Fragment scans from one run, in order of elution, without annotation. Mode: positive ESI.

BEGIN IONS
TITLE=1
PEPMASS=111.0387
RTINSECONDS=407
89.5103 623
89.7757 78
90.5232 375
91.2928 262
97.0253 482
98.0179 559
98.5123 999
99.5123 298
99.5321 418
99.5797 85
107.0305 446
108.5185 843
108.5392 227
109.5294 489
END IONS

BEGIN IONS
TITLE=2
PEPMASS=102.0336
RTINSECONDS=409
79.0185 225
84.9615 190
88.0231 999
END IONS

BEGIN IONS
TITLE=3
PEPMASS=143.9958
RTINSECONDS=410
84.9621 999
104.0406 190
125.9837 833
143.9990 349
END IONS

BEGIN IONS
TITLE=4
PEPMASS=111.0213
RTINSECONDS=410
82.9379 242
87.0035 999
88.0007 232
96.0077 242
97.0087 404
99.0125 767
100.0106 353
END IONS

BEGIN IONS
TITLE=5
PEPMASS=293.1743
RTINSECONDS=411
155.0317 369
155.1867 36
161.0661 999
179.0702 702
180.0745 236
180.9212 79
189.9816 200
190.1872 206
213.0830 260
232.9816 115
249.1124 315
274.2171 279
END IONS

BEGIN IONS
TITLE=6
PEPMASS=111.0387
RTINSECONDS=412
98.9775 187
99.0124 999
100.0086 645
100.0305 614
END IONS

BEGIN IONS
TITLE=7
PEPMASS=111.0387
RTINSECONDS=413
87.0058 400
88.0212 438
89.5046 284
98.5116 999
99.5102 419
99.5281 361
100.5083 445
109.4690 180
109.5251 71
END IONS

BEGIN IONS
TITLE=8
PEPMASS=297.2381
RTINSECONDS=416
160.9981 857
168.0456 839
169.9866 767
202.9822 500
247.0959 625
257.1459 625
257.1906 964
259.0974 749
288.0728 999
END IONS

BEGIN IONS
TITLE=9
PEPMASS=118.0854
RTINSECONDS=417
100.0743 42
118.0853 999
END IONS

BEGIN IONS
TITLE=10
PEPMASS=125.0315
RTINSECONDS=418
90.0207 999
125.0327 492
END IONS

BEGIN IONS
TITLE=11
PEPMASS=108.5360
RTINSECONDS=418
86.4837 90
86.5077 53
87.1728 173
87.2341 200
89.5046 173
90.2283 117
98.4541 63
98.5113 999
98.5784 100
END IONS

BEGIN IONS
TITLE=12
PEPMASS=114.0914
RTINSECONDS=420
91.5417 53
114.0908 999
END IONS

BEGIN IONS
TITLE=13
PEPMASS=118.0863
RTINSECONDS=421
80.9494 91
118.0853 999
END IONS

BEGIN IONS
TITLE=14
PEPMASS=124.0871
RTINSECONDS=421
91.0275 999
100.0345 439
102.0348 469
113.9676 538
124.0863 613
END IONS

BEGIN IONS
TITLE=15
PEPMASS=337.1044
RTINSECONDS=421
125.0283 420
136.0209 106
137.1337 80
175.1284 244
195.0959 388
224.0924 298
253.0912 138
279.0944 367
296.9774 96
299.0950 213
302.2802 250
307.2256 191
319.2901 165
321.3181 101
324.9094 90
337.1075 999
END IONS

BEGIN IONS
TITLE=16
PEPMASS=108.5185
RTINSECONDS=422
87.0069 425
97.5134 506
98.5117 999
99.2527 94
108.5185 446
END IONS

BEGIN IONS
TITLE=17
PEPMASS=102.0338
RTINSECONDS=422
87.9672 230
88.0232 999
97.0292 345
END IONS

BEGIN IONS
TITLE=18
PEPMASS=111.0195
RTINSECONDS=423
78.0004 554
87.0039 414
97.0115 382
97.0252 460
98.8687 125
99.0144 585
100.0095 999
100.1200 273
END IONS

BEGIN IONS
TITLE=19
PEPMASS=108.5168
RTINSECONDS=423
80.0059 880
82.9903 830
83.0103 339
83.0393 322
96.0063 999
98.0107 931
END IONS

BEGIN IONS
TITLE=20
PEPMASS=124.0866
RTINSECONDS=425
80.9600 193
100.8813 168
102.9847 235
104.0284 420
124.0878 999
END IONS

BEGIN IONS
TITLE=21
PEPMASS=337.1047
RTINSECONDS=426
81.0889 175
83.0103 633
122.8879 333
154.9070 266
161.8846 50
168.9487 383
189.1250 366
190.0721 566
209.9979 50
234.9277 350
235.9404 483
244.8540 291
248.8018 291
253.0341 391
289.9246 383
292.9008 458
295.8854 291
304.3297 425
308.9072 483
316.1398 383
319.1762 425
320.1857 366
335.1912 391
337.1030 999
END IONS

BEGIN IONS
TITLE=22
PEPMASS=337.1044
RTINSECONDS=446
163.1163 234
247.2115 190
252.9077 146
255.8914 224
260.1577 224
279.0844 234
279.9219 205
280.2380 224
283.9442 249
302.1868 210
305.2113 171
306.2123 283
315.1615 390
319.1835 258
320.1218 58
325.8919 156
335.2350 292
337.1053 999
END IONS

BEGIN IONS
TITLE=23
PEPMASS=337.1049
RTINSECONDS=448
99.0765 246
103.0473 225
194.0753 272
225.1322 209
258.8543 214
293.8237 188
294.9049 220
315.7159 194
316.0727 309
317.9345 267
319.2869 214
321.3145 204
332.2098 115
335.1877 256
337.1061 999
END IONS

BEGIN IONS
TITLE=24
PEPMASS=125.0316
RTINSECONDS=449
124.0299 303
124.0868 999
125.0321 377
125.0477 581
125.0865 459
END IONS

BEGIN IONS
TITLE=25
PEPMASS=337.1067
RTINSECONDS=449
158.0377 23
192.1166 170
195.0930 92
211.0998 187
222.9153 121
224.1291 999
225.1320 170
229.1468 187
237.1297 190
247.1239 190
271.1607 111
286.8659 108
315.8075 180
331.2755 197
335.3294 105
337.1047 308
END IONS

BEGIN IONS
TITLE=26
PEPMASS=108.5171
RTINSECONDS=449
97.5134 134
98.0186 379
98.5099 999
END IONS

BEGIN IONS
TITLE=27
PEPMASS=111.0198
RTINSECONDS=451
87.0003 779
88.0026 791
97.0272 869
99.0191 999
102.1051 415
105.0997 260
106.0168 700
109.0223 661
END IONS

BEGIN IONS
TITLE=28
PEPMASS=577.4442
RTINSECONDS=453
155.1422 100
169.1970 196
173.1321 176
212.9671 110
220.8722 200
269.2297 103
282.8700 153
283.1676 117
341.2237 143
380.2162 130
383.3287 230
384.3090 93
385.3073 166
403.0156 143
405.3497 170
406.2908 133
406.3188 140
428.3365 186
431.7831 40
455.9983 127
475.7177 57
508.7304 117
515.9796 130
520.0836 117
533.9893 146
538.1503 60
550.1982 170
556.3754 153
575.2949 80
575.4108 123
575.5810 107
577.4411 999
END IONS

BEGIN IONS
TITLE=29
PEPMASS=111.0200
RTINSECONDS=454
87.0021 533
88.0231 866
89.0107 959
97.0115 813
97.0303 999
98.0088 813
99.0151 200
100.0146 773
106.0107 799
107.0139 773
108.0199 866
END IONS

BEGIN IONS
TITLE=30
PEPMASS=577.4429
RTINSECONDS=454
89.0557 100
133.0968 96
134.0917 87
194.0476 60
232.0692 29
272.0782 96
273.6972 112
298.2085 67
305.2563 104
312.8716 96
336.9259 71
337.2143 77
353.2178 75
373.7776 94
380.8209 52
381.0424 23
383.3116 169
384.3204 169
405.3134 90
406.2927 94
439.8924 21
461.2003 96
472.7952 137
482.2785 127
494.2575 96
495.1772 96
503.8768 148
529.2632 62
533.7272 73
535.1381 83
536.8042 65
563.3933 85
568.0128 40
577.4399 999
END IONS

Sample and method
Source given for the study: Homo sapiens
Instrument: maXis
Sample: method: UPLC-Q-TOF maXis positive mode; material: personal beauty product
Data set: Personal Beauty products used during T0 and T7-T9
